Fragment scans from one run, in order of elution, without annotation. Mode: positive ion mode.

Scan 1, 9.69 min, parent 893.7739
311.258 8
337.272 10
571.469 31
572.472 28
573.486 100
574.488 85
577.515 12
578.521 12
593.507 12
594.514 9
595.470 36
596.472 36
597.483 15
598.489 13
599.500 18
600.504 15
619.519 23
620.531 20
621.485 30
622.488 30
875.711 19
876.714 61

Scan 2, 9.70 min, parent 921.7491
897.693 18
907.676 1
907.763 22
921.744 100

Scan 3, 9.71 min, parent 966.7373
621.483 17
848.681 7
921.747 12
931.798 24
933.666 5
933.787 100

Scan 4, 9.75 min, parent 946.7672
535.473 3
598.488 2
599.500 4
601.516 3
649.512 2
837.692 2
847.674 12
854.721 51
929.750 4
946.776 100

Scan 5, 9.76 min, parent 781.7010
467.409 51
493.423 100
495.440 45
521.456 65
523.473 13
549.485 47
577.516 70
766.689 55
781.697 25

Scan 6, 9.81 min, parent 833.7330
59.063 10
531.440 2
533.454 7
535.472 3
547.471 7
557.453 2
559.469 4
561.485 3
571.471 3
573.485 10
575.498 2
585.481 2
599.498 2
601.519 2
813.695 3
818.720 1
830.722 34
833.732 100

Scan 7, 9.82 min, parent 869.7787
547.471 35
548.474 53
569.455 9
570.458 17
571.471 29
572.474 55
573.485 22
574.489 40
575.502 32
576.505 58
595.470 25
596.474 53
597.486 21
598.489 39
600.504 16
602.520 14
624.502 12
833.730 8
834.701 11
851.710 40
852.713 100
866.989 7

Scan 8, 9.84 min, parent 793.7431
491.408 10
492.411 16
493.423 12
494.427 19
495.440 51
496.443 91
519.440 52
520.443 100
521.456 18
522.458 33
524.473 11
547.471 35
548.474 76
549.486 13
550.488 31
575.501 32
576.506 85
578.520 20
597.487 26
603.532 8
604.536 27
776.682 8

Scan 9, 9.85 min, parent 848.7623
313.272 4
521.454 11
523.470 32
543.438 5
545.452 6
549.483 9
551.499 15
569.452 22
575.501 64
576.497 5
577.513 27
597.488 10
603.527 5
823.676 13
825.688 8
842.720 100
848.755 77

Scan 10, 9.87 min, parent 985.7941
59.063 5
850.693 8
900.707 8
933.780 10
935.683 6
935.777 69
985.795 100

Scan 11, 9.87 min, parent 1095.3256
850.709 4
900.709 13
935.778 44
985.678 5
985.791 100
1095.320 51

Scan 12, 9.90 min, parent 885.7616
59.064 52
535.470 5
559.470 20
561.485 11
597.488 9
599.504 26
601.512 13
839.711 13
849.692 45
856.738 100
868.728 4
882.883 7
882.957 9

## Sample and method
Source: Rattus norvegicus
Study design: Rats received bilateral rotator cuff tears of the supraspinatus muscle. Muscle lipidomes were profiled at 0, 10, 30 and 60 days after surgery to follow changes over time.
Preparation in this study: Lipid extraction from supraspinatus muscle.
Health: rotator cuff tear
Setting: left shoulder
Time: 60 days after surgery
Material: supraspinatus muscle
Dataset: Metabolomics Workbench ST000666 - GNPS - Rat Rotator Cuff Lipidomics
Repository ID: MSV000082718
